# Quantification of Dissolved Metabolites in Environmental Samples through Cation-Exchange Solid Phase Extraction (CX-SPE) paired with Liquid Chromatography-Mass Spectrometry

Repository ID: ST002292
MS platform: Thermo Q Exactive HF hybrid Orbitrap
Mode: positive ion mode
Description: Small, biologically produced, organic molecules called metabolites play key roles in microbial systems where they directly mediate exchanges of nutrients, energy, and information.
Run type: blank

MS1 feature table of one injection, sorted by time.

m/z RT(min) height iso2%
298.880 14.67 6.7e4 -
112.062 14.67 5.8e4 -
346.054 14.67 4.5e4 -
120.056 14.67 3.8e4 -
217.089 14.67 3.0e4 -
466.004 14.67 1.9e4 -
179.064 14.67 1.6e4 -
239.149 14.67 1.6e4 -
442.860 14.67 1.5e4 -
276.898 14.68 9.5e4 -
96.056 14.68 5.9e4 -
97.051 14.68 2.4e4 -
106.065 14.68 1.8e4 -
120.081 14.68 1.7e4 -
70.041 14.68 1.7e4 -
205.947 14.68 1.6e4 -
310.877 14.71 3.5e4 -
396.847 14.71 3.2e4 -
376.008 14.71 3.0e4 -
220.887 14.71 2.5e4 -
270.885 14.73 5.1e4 -
418.828 14.73 2.7e4 -
495.958 14.73 2.4e4 -
322.825 14.73 2.3e4 -
536.165 14.73 1.5e4 -
516.797 14.73 1.5e4 -
306.852 14.75 9.5e4 -
254.916 14.75 1.9e4 -
118.117 14.75 1.6e4 -
90.055 14.75 1.5e4 -
111.056 14.76 1.1e5 -
346.844 14.76 2.6e4 -
369.101 14.76 1.5e4 -
326.880 14.78 1.8e4 -
144.081 14.78 1.6e4 -
207.109 14.79 6.1e4 -
644.717 14.79 1.7e4 -
139.075 14.79 1.5e4 -
206.931 14.81 1.8e4 -
121.966 14.81 1.6e4 -
190.108 14.81 1.6e4 -
353.207 14.81 1.5e4 -
304.898 14.83 6.9e4 -
277.199 14.83 2.4e4 -
544.797 14.83 2.0e4 -
108.045 14.83 1.8e4 -
162.967 14.83 1.5e4 -
98.097 14.83 1.5e4 -
424.848 14.84 4.3e4 -
292.014 14.84 3.1e4 -
273.147 14.84 1.9e4 -
336.326 14.84 1.7e4 -
160.023 14.84 1.7e4 -
154.086 14.84 1.6e4 -
183.102 14.84 1.5e4 -
108.081 14.84 1.5e4 -
355.029 14.84 1.5e4 -
256.263 14.84 1.4e4 -
335.102 14.86 2.3e4 -
713.873 14.86 1.6e4 -
252.977 14.88 8.4e4 -
296.045 14.88 5.8e4 -
717.907 14.88 2.3e4 -
464.993 14.88 2.0e4 -
170.118 14.88 2.0e4 -
455.859 14.88 1.9e4 -
312.041 14.88 1.8e4 -
393.290 14.88 1.6e4 -
217.107 14.88 1.5e4 -
303.914 14.88 1.5e4 -
265.003 14.89 1.2e5 -
732.774 14.89 2.7e4 -
597.958 14.89 2.6e4 -
218.975 14.89 1.6e4 -
217.077 14.91 8.8e4 -
290.072 14.91 5.3e4 -
487.920 14.91 4.2e4 -
367.971 14.91 3.9e4 -
602.914 14.91 3.4e4 -
482.965 14.91 2.5e4 -
98.985 14.91 1.6e4 -
450.904 14.91 1.6e4 -
492.876 14.92 5.1e4 -
158.912 14.92 5.1e4 -
384.832 14.92 3.7e4 -
248.022 14.92 3.1e4 -
216.078 14.92 2.5e4 -
700.712 14.92 1.6e4 -
183.965 14.94 1.1e5 -
377.882 14.94 6.7e4 -
372.926 14.94 5.8e4 -
105.045 14.94 5.7e4 -
607.869 14.94 4.6e4 -
737.729 14.94 3.1e4 -
722.863 14.94 2.1e4 -
148.112 14.94 1.9e4 -
451.994 14.94 1.9e4 -
334.118 14.94 1.6e4 -
272.143 14.96 1.2e5 -
194.085 14.96 9.1e4 -
240.906 14.96 7.5e4 -
340.865 14.96 7.1e4 -
612.825 14.96 5.3e4 -
497.831 14.96 5.1e4 -
252.138 14.96 4.7e4 -
617.781 14.96 4.0e4 -
213.094 14.96 3.8e4 -
251.991 14.96 3.4e4 -
349.117 14.96 3.3e4 -
235.950 14.96 2.9e4 -
580.763 14.96 2.5e4 -
727.818 14.96 2.4e4 -
591.403 14.96 2.1e4 -
504.782 14.96 1.7e4 -
229.199 14.96 1.6e4 -
259.928 14.96 1.5e4 -
300.872 14.96 1.5e4 -
575.808 14.96 1.4e4 -
220.916 14.97 1.2e5 -
502.786 14.97 1.1e5 -
278.862 14.97 9.6e4 -
593.925 14.97 4.5e4 -
343.296 14.97 3.1e4 -
518.761 14.97 3.0e4 -
179.010 14.97 1.9e4 -
352.259 14.97 1.7e4 -
310.959 14.97 1.7e4 -
398.811 14.99 5.4e4 -
622.736 14.99 4.7e4 -
460.814 14.99 4.3e4 -
742.685 14.99 2.5e4 -
228.123 14.99 1.7e4 -
264.884 15.00 6.2e4 -
104.107 15.00 5.5e4 -
144.934 15.00 3.5e4 -
473.976 15.02 1.0e5 -
624.731 15.02 1.5e4 -
524.768 15.05 5.8e4 -
286.866 15.05 2.4e4 -
644.717 15.05 2.1e4 -
546.750 15.05 2.0e4 -
198.149 15.05 1.9e4 -
420.793 15.05 1.9e4 -
342.900 15.05 1.7e4 -
404.819 15.07 1.2e5 -
300.844 15.07 3.9e4 -
406.814 15.07 1.7e4 -
137.071 15.07 1.7e4 -
105.045 15.09 5.1e4 -
426.801 15.09 5.0e4 -
166.916 15.09 4.3e4 -
346.844 15.09 4.3e4 -
220.887 15.09 4.3e4 -
495.958 15.09 2.6e4 -
448.783 15.09 2.2e4 -
420.877 15.09 2.1e4 -
313.996 15.09 1.8e4 -
205.947 15.09 1.6e4 -
362.847 15.09 1.6e4 -
180.894 15.10 8.7e4 -
322.826 15.10 3.1e4 -
198.124 15.10 2.0e4 -
276.975 15.10 1.8e4 -
498.855 15.10 1.5e4 -
105.045 15.14 4.8e4 -
376.008 15.17 4.2e4 -
412.816 15.17 2.3e4 -
442.859 15.17 2.2e4 -
141.113 15.17 1.7e4 -
405.199 15.19 3.8e4 -
222.879 15.19 2.8e4 -
227.175 15.19 2.3e4 -
156.948 15.20 1.9e4 -
125.082 15.28 1.1e5 -
262.872 15.28 2.1e4 -
105.045 15.35 4.4e4 -
289.970 15.37 2.4e4 -
328.843 15.38 1.5e4 -
245.079 15.42 2.3e4 -
105.045 15.51 5.3e4 -
360.867 15.61 2.3e4 -
193.095 15.61 2.2e4 -
520.837 15.63 1.8e4 -
452.321 15.81 1.4e4 -
70.041 15.86 2.3e4 -
97.051 15.86 2.0e4 -
85.051 15.86 1.5e4 -
112.062 15.88 4.2e4 -
134.071 15.88 1.8e4 -
108.045 15.88 1.7e4 -
134.096 15.88 1.5e4 -
120.941 15.91 1.4e4 -
105.045 16.02 4.5e4 -
380.900 16.12 1.4e4 -
212.033 16.14 7.0e4 -
165.991 16.14 1.7e4 -
193.002 16.15 5.5e4 -
207.018 16.15 5.0e4 -
230.916 16.15 4.1e4 -
141.983 16.19 2.6e4 -
214.984 16.20 2.7e4 -
209.013 16.22 2.3e4 -
200.968 16.22 2.1e4 -
169.002 16.22 1.6e4 -
371.197 16.24 1.6e4 -
184.889 16.27 3.8e4 -
208.934 16.30 3.6e4 -
178.986 16.32 4.4e4 -
224.881 16.32 2.1e4 -
222.950 16.32 1.9e4 -
180.982 16.32 1.9e4 -
210.930 16.34 1.7e4 -
213.094 16.34 1.7e4 -
60.067 16.38 1.0e5 -
162.907 16.38 1.7e4 -
164.971 16.40 2.2e4 -
139.988 16.42 6.5e4 -
186.952 16.43 2.3e4 -
232.912 16.43 1.8e4 -
105.045 16.45 4.4e4 -
194.997 16.45 2.2e4 -
105.045 16.53 4.1e4 -
250.025 16.57 3.1e4 -
276.962 16.57 1.8e4 -
144.113 16.57 1.4e4 -
133.063 16.58 1.5e4 -
298.944 16.61 1.6e4 -
232.998 16.63 1.6e4 -
126.970 16.65 4.1e4 -
254.980 16.66 1.8e4 -
105.045 16.73 3.9e4 -
180.109 16.73 2.4e4 -
322.910 16.86 4.7e4 -
382.877 16.86 2.9e4 -
474.893 16.86 1.5e4 -
133.097 16.89 3.2e4 -
421.874 16.89 1.5e4 -
212.074 16.91 3.9e4 -
396.916 16.91 2.8e4 -
126.078 16.93 1.9e4 -
156.991 16.94 5.8e4 -
115.964 16.94 3.7e4 -
158.986 16.94 2.8e4 -
70.041 16.94 1.4e4 -
105.045 16.99 4.6e4 -
366.874 17.07 1.7e4 -
118.117 17.07 1.6e4 -
155.087 17.09 6.0e4 -
224.881 17.11 1.7e4 -
162.907 17.12 1.6e4 -
105.045 17.30 4.2e4 -
401.887 17.32 2.3e4 -
144.113 17.34 1.4e4 -
268.250 17.37 1.8e4 -
416.373 17.45 1.6e4 -
400.887 17.47 7.3e4 -
422.869 17.48 4.1e4 -
213.094 17.48 1.6e4 -
105.045 17.53 3.7e4 -
464.842 17.57 1.6e4 -
244.933 17.63 3.8e4 -
105.045 17.68 3.5e4 -
344.892 17.68 3.1e4 -
166.975 17.70 3.9e4 -
61.068 17.73 3.8e4 -
105.045 17.76 3.8e4 -
304.899 17.76 2.6e4 -
212.074 17.78 6.0e4 -
144.081 17.78 1.6e4 -
336.326 17.78 1.4e4 -
112.062 17.80 5.5e4 -
120.056 17.80 2.9e4 -
70.041 17.80 1.9e4 -
273.146 17.80 1.5e4 -
97.051 17.81 1.8e4 -
278.903 17.85 3.6e4 -
108.045 17.85 1.8e4 -
542.819 17.85 1.5e4 -
294.952 17.93 4.6e4 -
353.936 17.94 1.7e4 -
256.059 17.96 3.1e4 -
105.045 17.98 3.8e4 -
397.398 17.99 1.4e4 -
176.139 18.01 1.8e4 -
266.915 18.03 2.9e4 -
285.228 18.03 2.0e4 -
412.390 18.03 1.4e4 -
164.007 18.04 8.8e4 -
404.859 18.04 1.7e4 -
450.341 18.04 1.5e4 -
399.891 18.09 2.0e4 -
536.165 18.09 1.5e4 -
144.934 18.09 1.4e4 -
492.324 18.14 1.5e4 -
321.914 18.14 1.5e4 -
292.036 18.21 1.9e4 -
442.274 18.22 1.5e4 -
322.867 18.35 1.5e4 -
98.072 18.37 1.0e5 -
506.852 18.37 1.4e4 -
218.936 18.47 3.0e4 -
156.991 18.57 7.8e4 -
115.964 18.57 4.2e4 -
158.986 18.57 2.7e4 -
120.056 18.58 3.4e4 -
112.062 18.60 6.0e4 -
96.056 18.60 5.2e4 -
135.067 18.60 1.6e4 -
120.081 18.60 1.5e4 -
340.042 18.62 1.4e4 -
144.081 18.63 1.6e4 -
148.112 18.65 1.5e4 -
134.096 18.70 1.5e4 -
118.117 18.81 1.5e4 -
224.100 18.91 1.4e4 -
189.020 18.93 2.6e4 -
105.045 18.94 3.5e4 -
198.124 18.96 1.7e4 -
139.075 18.96 1.5e4 -
60.067 19.03 9.7e4 -
145.097 19.06 1.5e4 -
252.025 19.14 2.8e4 -
105.045 19.16 3.6e4 -
141.113 19.24 1.4e4 -
296.053 19.26 4.3e4 -
222.950 19.34 1.4e4 -
152.047 19.35 1.6e4 -
374.903 19.39 1.5e4 -
105.045 19.40 3.4e4 -
158.986 19.47 2.3e4 -
80.948 19.48 5.5e4 -
126.077 19.52 2.1e4 -
107.061 19.52 1.7e4 -
70.041 19.55 1.5e4 -
140.959 19.57 4.0e4 -
105.045 19.63 3.3e4 -
175.119 19.75 2.8e4 -
416.842 19.75 1.6e4 -
108.045 19.76 1.5e4 -
78.956 19.84 4.1e4 -
366.874 19.89 1.5e4 -
548.865 19.89 1.4e4 -
120.941 19.91 1.7e4 -
362.023 19.93 3.4e4 -
450.341 19.93 1.6e4 -
464.883 19.94 2.0e4 -
82.945 20.03 2.2e4 -
228.105 20.04 1.5e4 -
424.864 20.06 2.2e4 -
108.045 20.19 1.5e4 -
105.045 20.21 2.8e4 -
184.920 20.30 3.1e4 -
244.906 20.30 2.2e4 -
402.016 20.30 2.1e4 -
217.107 20.32 1.5e4 -
273.146 20.35 1.5e4 -
208.939 20.44 2.0e4 -
412.815 20.44 1.4e4 -
238.888 20.53 1.7e4 -
286.859 20.58 2.3e4 -
270.885 20.60 1.1e5 -
328.843 20.62 1.9e4 -
143.154 20.78 2.1e4 -
184.181 20.80 2.3e4 -
105.045 20.81 2.8e4 -
167.154 20.99 1.9e4 -
526.883 21.01 2.1e4 -
193.002 21.11 4.3e4 -
139.988 21.12 4.4e4 -
186.952 21.12 2.0e4 -
141.983 21.12 1.9e4 -
178.986 21.14 4.1e4 -
207.018 21.14 3.2e4 -
232.912 21.14 2.2e4 -
200.968 21.14 1.9e4 -
220.925 21.14 1.5e4 -
230.916 21.16 6.0e4 -
208.934 21.16 3.7e4 -
96.958 21.16 3.1e4 -
180.044 21.17 6.5e4 -
120.024 21.17 2.9e4 -
380.900 21.17 2.7e4 -
157.028 21.17 2.4e4 -
194.997 21.17 2.0e4 -
106.065 21.17 1.5e4 -
162.929 21.19 4.4e4 -
214.984 21.19 2.2e4 -
446.846 21.19 2.1e4 -
210.930 21.19 2.0e4 -
144.081 21.19 1.7e4 -
102.034 21.19 1.6e4 -
250.892 21.20 5.3e4 -
376.849 21.20 3.7e4 -
130.958 21.20 2.6e4 -
146.926 21.20 2.2e4 -
164.971 21.20 2.0e4 -
270.909 21.20 1.7e4 -
548.865 21.20 1.5e4 -
209.013 21.22 1.6e4 -
164.067 21.22 1.5e4 -
